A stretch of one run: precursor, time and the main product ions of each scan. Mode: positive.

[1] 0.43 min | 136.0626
55.023; 5 | 65.034; 5 | 67.023; 6 | 68.008; 5 | 77.008; 5 | 80.044; 6 | 81.933; 7 | 92.045; 8 | 94.036; 10 | 109.046; 11 |
110.033; 6 | 119.031; 100

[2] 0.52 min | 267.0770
136.059; 9 | 138.029; 6 | 169.153; 5 | 173.867; 10 | 174.964; 8 | 177.059; 5 | 203.069; 100 | 204.093; 5 | 212.150; 5 | 225.021; 5

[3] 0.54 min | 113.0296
55.033; 13 | 57.928; 15 | 59.919; 17 | 68.040; 17 | 68.957; 26 | 69.048; 7 | 69.063; 14 | 70.056; 29 | 70.985; 67 | 71.051; 6 |
71.060; 5 | 71.993; 99 | 72.926; 12 | 74.012; 16 | 74.086; 19 | 80.040; 100 | 81.046; 42 | 83.991; 14 | 84.934; 17 | 85.002; 53 |
86.007; 16 | 86.086; 33 | 88.064; 30 | 95.991; 11 | 96.037; 13 | 96.068; 27

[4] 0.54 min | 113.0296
51.013; 32 | 52.021; 12 | 53.030; 74 | 54.024; 34 | 55.925; 47 | 57.928; 36 | 58.985; 16 | 61.998; 5 | 63.017; 17 | 65.030; 35 |
68.040; 42 | 69.979; 21 | 70.988; 100 | 78.023; 5 | 80.037; 23 | 81.043; 40 | 83.991; 10 | 85.000; 42 | 86.003; 18 | 87.015; 5

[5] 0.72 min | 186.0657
58.062; 2 | 75.022; 1 | 78.033; 1 | 101.010; 1 | 102.049; 1 | 105.068; 2 | 113.020; 5 | 113.962; 2 | 115.050; 2 | 119.089; 1 |
130.061; 1 | 142.062; 2 | 146.043; 1 | 146.063; 3 | 155.971; 1 | 157.059; 7 | 158.070; 8 | 159.041; 1 | 159.069; 5 | 160.080; 6 |
160.093; 2 | 161.971; 1 | 168.045; 4 | 170.067; 2 | 170.093; 1 | 170.996; 2 | 171.069; 1 | 186.067; 100

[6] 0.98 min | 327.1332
60.988; 7 | 84.938; 6 | 91.035; 5 | 98.071; 14 | 107.023; 28 | 108.013; 7 | 114.018; 16 | 136.050; 100 | 137.058; 9 | 138.069; 4 |
150.049; 8 | 151.958; 8 | 152.003; 7 | 162.060; 4 | 175.089; 7 | 181.998; 15 | 187.999; 9 | 191.037; 8 | 203.088; 4 | 214.056; 10 |
218.014; 5 | 219.052; 5 | 221.070; 13 | 224.017; 5 | 238.066; 10 | 251.950; 7 | 254.081; 6 | 259.079; 6 | 265.086; 19 | 266.053; 7 |
268.031; 6 | 268.082; 5 | 269.096; 7 | 283.045; 7 | 291.086; 5

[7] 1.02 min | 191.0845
61.003; 16 | 72.037; 12 | 78.029; 4 | 82.056; 7 | 91.042; 8 | 102.028; 14 | 103.012; 26 | 114.045; 100 | 120.038; 40 | 121.040; 4 |
121.052; 10 | 122.036; 8 | 123.030; 9 | 131.056; 5 | 132.034; 9 | 132.045; 9 | 135.030; 8 | 137.083; 5 | 149.063; 74 | 150.060; 5 |
151.067; 6 | 152.058; 4 | 163.028; 7 | 165.058; 6 | 173.050; 7 | 173.065; 10 | 176.042; 6

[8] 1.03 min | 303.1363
55.046; 12 | 57.062; 48 | 59.043; 11 | 60.035; 7 | 61.003; 17 | 67.046; 30 | 68.043; 10 | 70.020; 14 | 70.055; 8 | 72.035; 100 |
73.018; 11 | 85.022; 8 | 85.058; 22 | 86.087; 27 | 88.012; 32 | 90.030; 8 | 98.013; 17 | 99.045; 31 | 100.067; 7 | 103.012; 30 |
107.037; 13 | 113.048; 23 | 114.025; 15 | 124.067; 20 | 125.061; 19 | 132.036; 42 | 134.049; 67 | 135.051; 8 | 142.077; 22 | 152.061; 31 |
153.065; 12 | 159.049; 9 | 161.047; 8 | 175.034; 7 | 189.069; 8 | 193.951; 7

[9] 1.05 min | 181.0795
85.053; 4 | 93.029; 4 | 101.024; 5 | 107.033; 6 | 111.055; 7 | 114.045; 5 | 122.068; 15 | 127.041; 14 | 135.023; 10 | 135.078; 15 |
153.043; 14 | 153.087; 6 | 154.052; 100 | 155.053; 12 | 155.073; 8 | 181.077; 41

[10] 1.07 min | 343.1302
130.069; 73 | 213.045; 56 | 232.081; 100 | 241.038; 42 | 325.095; 28

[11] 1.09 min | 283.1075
57.060; 21 | 120.039; 28 | 138.044; 11 | 151.085; 10 | 167.050; 52 | 168.050; 9 | 172.065; 13 | 182.072; 24 | 193.064; 11 | 195.043; 18 |
195.078; 19 | 197.058; 21 | 201.061; 9 | 208.085; 51 | 211.075; 52 | 212.075; 36 | 216.088; 13 | 221.098; 20 | 222.061; 27 | 223.073; 46 |
224.075; 11 | 235.085; 10 | 236.079; 21 | 237.079; 15 | 239.069; 81 | 240.069; 13 | 241.157; 17 | 247.071; 31 | 248.076; 20 | 249.095; 19 |
250.086; 15 | 253.112; 10 | 265.090; 11 | 266.089; 26 | 267.100; 100 | 268.104; 56

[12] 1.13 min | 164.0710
52.015; 16 | 69.031; 37 | 69.066; 23 | 80.048; 14 | 81.032; 49 | 81.053; 22 | 93.067; 15 | 94.037; 15 | 94.062; 11 | 96.053; 15 |
103.053; 15 | 109.047; 100 | 113.037; 26 | 118.062; 18 | 119.055; 12 | 119.076; 23 | 120.039; 30 | 120.073; 18 | 121.047; 84 | 121.097; 11 |
122.017; 17 | 122.052; 23 | 122.075; 19 | 123.062; 11 | 124.069; 47 | 136.069; 75 | 137.109; 33 | 140.040; 39 | 146.055; 40 | 147.049; 51 |
148.029; 12 | 148.075; 34 | 149.009; 9 | 149.048; 31 | 149.116; 13 | 150.083; 10

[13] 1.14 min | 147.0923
91.046; 53 | 92.045; 58 | 94.056; 92 | 119.040; 100 | 119.050; 61 | 121.067; 91 | 129.058; 69 | 132.033; 47 | 132.061; 18

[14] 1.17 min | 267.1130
97.024; 8 | 115.050; 5 | 116.071; 4 | 134.060; 5 | 163.072; 6 | 167.058; 18 | 168.059; 14 | 169.079; 6 | 189.049; 5 | 199.082; 5 |
206.080; 10 | 206.115; 4 | 207.089; 7 | 208.088; 5 | 209.069; 7 | 211.084; 32 | 212.064; 5 | 212.090; 7 | 223.084; 100 | 224.085; 36 |
225.080; 5 | 239.120; 7 | 249.105; 26 | 250.101; 11

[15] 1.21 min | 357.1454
86.082; 4 | 100.991; 27 | 148.061; 10 | 187.056; 14 | 199.168; 15 | 210.045; 14 | 211.040; 4 | 216.050; 20 | 217.054; 18 | 218.060; 90 |
227.066; 76 | 244.049; 23 | 283.039; 25 | 283.079; 14 | 288.066; 100 | 301.111; 7 | 317.074; 26 | 339.134; 10 | 340.099; 13 | 340.124; 16

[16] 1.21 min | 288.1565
68.039; 23 | 69.020; 32 | 71.056; 36 | 80.037; 16 | 106.053; 45 | 118.054; 40 | 131.033; 49 | 133.053; 20 | 136.050; 23 | 164.092; 47 |
165.093; 47 | 172.056; 21 | 172.097; 41 | 173.104; 18 | 174.076; 91 | 180.094; 13 | 184.051; 34 | 195.063; 44 | 198.086; 83 | 203.058; 31 |
208.085; 32 | 216.082; 11 | 224.088; 22 | 225.981; 19 | 232.089; 50 | 233.279; 9 | 242.033; 11 | 242.065; 36 | 243.142; 9 | 246.095; 30 |
249.143; 24 | 262.094; 23 | 263.104; 39 | 270.133; 47 | 271.135; 100 | 271.243; 13

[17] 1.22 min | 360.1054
139.031; 7 | 156.068; 14 | 157.013; 16 | 166.012; 33 | 170.008; 11 | 213.080; 14 | 216.053; 58 | 218.068; 47 | 244.045; 13 | 244.074; 11 |
245.046; 5 | 252.052; 11 | 257.090; 11 | 260.086; 16 | 265.066; 11 | 277.174; 7 | 288.073; 100 | 289.080; 36 | 300.068; 8 | 316.056; 22 |
344.130; 6

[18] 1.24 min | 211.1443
70.064; 63 | 72.079; 100 | 86.092; 61 | 95.043; 19 | 111.062; 14 | 123.071; 17 | 127.089; 22 | 156.090; 9 | 169.090; 63 | 170.022; 8 |
170.916; 27 | 183.139; 27 | 184.143; 11 | 185.999; 35 | 197.081; 20 | 201.984; 12

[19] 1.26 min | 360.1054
86.036; 27 | 104.032; 39 | 123.048; 12 | 131.976; 23 | 157.000; 100 | 160.075; 13 | 163.020; 25 | 210.948; 29 | 212.049; 4 | 218.043; 11 |
232.095; 15 | 262.060; 6 | 272.033; 10 | 313.059; 16

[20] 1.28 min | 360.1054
125.059; 62 | 139.003; 18 | 149.978; 16 | 156.990; 34 | 161.025; 32 | 185.138; 24 | 216.027; 72 | 217.029; 17 | 218.041; 34 | 218.061; 18 |
219.044; 60 | 224.066; 45 | 245.022; 55 | 259.087; 23 | 266.009; 36 | 271.078; 21 | 272.062; 4 | 288.048; 100 | 289.060; 5 | 290.129; 22 |
293.116; 28 | 298.082; 21 | 302.032; 19 | 317.051; 13 | 317.082; 13 | 317.150; 19 | 332.077; 18 | 344.098; 22 | 345.077; 27

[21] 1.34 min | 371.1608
66.977; 8 | 120.013; 16 | 182.037; 8 | 220.953; 11 | 241.057; 100 | 242.055; 15 | 249.087; 14 | 269.069; 9 | 297.051; 47 | 301.081; 10 |
353.115; 36 | 355.109; 33

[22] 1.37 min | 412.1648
182.046; 21 | 248.091; 4 | 266.105; 100 | 267.109; 13

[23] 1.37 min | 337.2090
93.066; 48 | 105.065; 59 | 110.973; 100 | 112.075; 13 | 120.041; 99 | 132.050; 73 | 162.085; 54 | 167.052; 28 | 173.074; 45 | 191.080; 53 |
192.124; 40 | 193.093; 23 | 201.152; 41 | 210.929; 41 | 218.050; 44 | 236.024; 8 | 247.087; 39 | 253.050; 42 | 265.103; 43 | 269.985; 25 |
290.182; 28 | 292.148; 10 | 294.149; 22 | 294.343; 33 | 296.073; 25 | 321.068; 14

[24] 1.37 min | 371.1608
112.073; 6 | 123.051; 2 | 177.047; 6 | 187.076; 7 | 218.156; 2 | 246.108; 3 | 274.142; 3 | 311.165; 3 | 331.195; 6 | 340.109; 3 |
371.156; 100

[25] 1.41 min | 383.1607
98.061; 1 | 120.047; 1 | 121.046; 1 | 131.055; 1 | 194.086; 1 | 240.070; 1 | 335.130; 1 | 348.129; 1 | 365.105; 1 | 365.136; 1 |
369.184; 1 | 383.160; 100

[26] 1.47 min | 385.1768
235.048; 100 | 255.078; 66 | 256.069; 70 | 258.036; 62 | 283.067; 48 | 367.118; 50

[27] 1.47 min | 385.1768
67.030; 31 | 82.037; 99 | 85.033; 77 | 86.064; 77 | 105.036; 16 | 126.025; 31 | 130.030; 50 | 132.020; 27 | 137.024; 41 | 140.113; 23 |
151.078; 53 | 154.091; 50 | 157.976; 23 | 171.017; 42 | 187.073; 16 | 193.042; 26 | 228.086; 19 | 230.046; 13 | 232.057; 16 | 236.045; 29 |
241.101; 33 | 249.105; 13 | 250.028; 47 | 255.076; 100 | 256.040; 15 | 267.132; 12 | 281.017; 49 | 313.027; 14 | 367.264; 17 | 371.095; 49

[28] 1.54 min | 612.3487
117.063; 13 | 118.082; 11 | 136.063; 2 | 180.095; 5 | 190.082; 3 | 376.092; 5 | 387.233; 1 | 389.177; 4 | 394.114; 5 | 394.223; 3 |
395.127; 2 | 413.260; 1 | 447.270; 29 | 448.283; 11 | 489.215; 3 | 526.152; 3 | 533.324; 6 | 545.699; 2 | 553.245; 4 | 582.310; 8 |
595.299; 2 | 596.329; 8 | 597.308; 3 | 612.346; 100

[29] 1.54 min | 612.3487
129.097; 19 | 140.063; 12 | 140.084; 8 | 152.104; 18 | 155.099; 15 | 193.078; 6 | 198.070; 10 | 209.082; 12 | 214.098; 8 | 243.148; 9 |
259.088; 8 | 270.145; 6 | 282.139; 8 | 285.116; 6 | 297.093; 5 | 347.085; 6 | 349.021; 8 | 421.191; 5 | 421.286; 8 | 422.304; 18 |
447.269; 94 | 448.262; 24 | 448.282; 18 | 449.243; 9 | 470.152; 8 | 482.165; 5 | 488.083; 9 | 494.259; 5 | 594.344; 7 | 596.313; 6 |
596.337; 7 | 597.312; 6 | 597.342; 5 | 598.204; 6 | 610.428; 4 | 612.348; 100

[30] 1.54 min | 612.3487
70.061; 34 | 86.094; 43 | 140.065; 21 | 140.078; 15 | 141.067; 30 | 144.047; 23 | 150.093; 38 | 152.100; 32 | 159.113; 24 | 161.059; 21 |
163.091; 28 | 166.090; 19 | 183.083; 28 | 197.126; 19 | 198.137; 22 | 204.034; 20 | 208.135; 16 | 209.123; 36 | 242.190; 14 | 251.146; 35 |
252.135; 20 | 267.103; 18 | 268.166; 20 | 308.068; 15 | 343.225; 15 | 346.427; 18 | 402.234; 25 | 403.276; 16 | 412.234; 100 | 413.224; 46 |
430.237; 25 | 431.227; 18 | 447.264; 26 | 448.270; 35 | 512.270; 23 | 513.313; 23

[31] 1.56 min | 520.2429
106.061; 3 | 116.062; 1 | 178.081; 5 | 239.122; 1 | 248.049; 4 | 254.064; 1 | 285.141; 2 | 319.185; 5 | 332.078; 4 | 333.077; 6 |
371.111; 5 | 386.167; 1 | 388.247; 2 | 390.180; 2 | 392.128; 1 | 407.163; 2 | 419.140; 2 | 463.240; 1 | 474.110; 2 | 475.177; 1 |
478.978; 2 | 503.200; 2 | 520.237; 100

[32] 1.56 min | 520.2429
146.074; 5 | 148.056; 9 | 150.084; 6 | 166.080; 7 | 225.059; 6 | 243.054; 8 | 246.086; 6 | 253.141; 7 | 263.156; 6 | 267.117; 6 |
273.074; 5 | 293.036; 5 | 303.179; 9 | 310.103; 8 | 314.077; 6 | 332.078; 31 | 343.083; 5 | 356.236; 10 | 358.151; 9 | 360.189; 5 |
366.207; 4 | 368.160; 5 | 375.186; 6 | 401.200; 5 | 410.198; 5 | 427.055; 5 | 474.250; 9 | 489.182; 5 | 491.071; 5 | 502.059; 6 |
502.188; 10 | 502.307; 7 | 503.143; 5 | 503.200; 5 | 504.199; 5 | 520.242; 100

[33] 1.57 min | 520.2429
57.064; 57 | 71.080; 24 | 73.022; 22 | 81.055; 29 | 87.036; 28 | 91.046; 30 | 94.059; 20 | 98.058; 30 | 135.023; 26 | 139.076; 65 |
152.062; 19 | 176.005; 23 | 184.110; 28 | 185.110; 22 | 196.083; 30 | 197.096; 24 | 206.085; 22 | 219.126; 23 | 237.037; 22 | 245.109; 28 |
267.120; 26 | 276.030; 29 | 276.103; 29 | 281.075; 24 | 298.155; 27 | 307.131; 27 | 309.157; 21 | 332.006; 33 | 332.225; 22 | 362.153; 20 |
377.045; 43 | 390.176; 29 | 391.182; 28 | 392.178; 52 | 418.165; 20 | 520.237; 100

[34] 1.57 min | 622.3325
72.073; 18 | 95.055; 25 | 95.076; 3 | 140.064; 30 | 190.040; 4 | 205.080; 14 | 287.141; 9 | 293.161; 5 | 312.116; 7 | 313.115; 6 |
336.113; 6 | 342.168; 7 | 373.158; 3 | 460.276; 4 | 488.172; 12 | 532.067; 5 | 545.194; 6 | 559.852; 14 | 562.307; 6 | 591.338; 12 |
604.189; 16 | 605.208; 3 | 618.792; 4 | 619.469; 2 | 622.324; 100

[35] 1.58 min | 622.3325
101.076; 23 | 106.063; 21 | 203.070; 11 | 206.036; 25 | 206.067; 16 | 232.089; 14 | 261.117; 12 | 271.078; 14 | 324.107; 10 | 342.194; 13 |
345.078; 12 | 358.173; 13 | 382.156; 14 | 390.119; 14 | 393.031; 14 | 412.126; 24 | 434.303; 14 | 458.179; 10 | 459.950; 15 | 470.225; 24 |
471.219; 27 | 473.229; 17 | 493.066; 14 | 498.162; 12 | 529.980; 10 | 549.247; 14 | 558.094; 35 | 563.301; 21 | 570.289; 10 | 576.229; 15 |
579.084; 15 | 590.130; 13 | 605.345; 19 | 606.324; 19 | 607.178; 26 | 622.327; 100

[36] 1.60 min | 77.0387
50.013; 2 | 50.988; 4 | 51.023; 22 | 51.940; 3 | 52.024; 7 | 53.011; 4 | 53.038; 32 | 61.007; 8 | 61.183; 3 | 62.015; 6 |
63.297; 1 | 63.998; 5 | 77.037; 100

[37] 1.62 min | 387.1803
105.058; 100 | 106.061; 11 | 121.052; 16 | 147.051; 6

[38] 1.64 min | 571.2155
83.077; 3 | 143.013; 2 | 289.088; 9 | 409.149; 59 | 410.154; 35 | 411.153; 6 | 451.139; 8 | 571.207; 100

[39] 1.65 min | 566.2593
81.017; 15 | 105.058; 41 | 106.066; 4 | 121.055; 12 | 127.021; 7 | 161.083; 5 | 265.086; 7 | 267.109; 34 | 281.089; 6 | 387.167; 100 |
388.171; 28 | 389.178; 6 | 525.074; 5 | 549.216; 44 | 549.257; 8 | 550.216; 6 | 550.245; 10 | 551.219; 5

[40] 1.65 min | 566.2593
55.009; 8 | 69.021; 7 | 73.015; 8 | 77.027; 4 | 85.021; 10 | 87.033; 7 | 93.059; 8 | 105.057; 100 | 106.061; 13 | 111.037; 6 |
119.033; 8 | 121.055; 27 | 122.053; 7 | 129.042; 11 | 137.004; 6 | 241.929; 6 | 350.099; 6

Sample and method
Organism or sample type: Antarctic bacteria
Mass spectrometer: Agilent QTOF
Preparation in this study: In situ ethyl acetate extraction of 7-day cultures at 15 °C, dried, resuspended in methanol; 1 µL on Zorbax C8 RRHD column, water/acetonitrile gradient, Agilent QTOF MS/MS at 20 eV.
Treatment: untreated control
Medium: IMA
Data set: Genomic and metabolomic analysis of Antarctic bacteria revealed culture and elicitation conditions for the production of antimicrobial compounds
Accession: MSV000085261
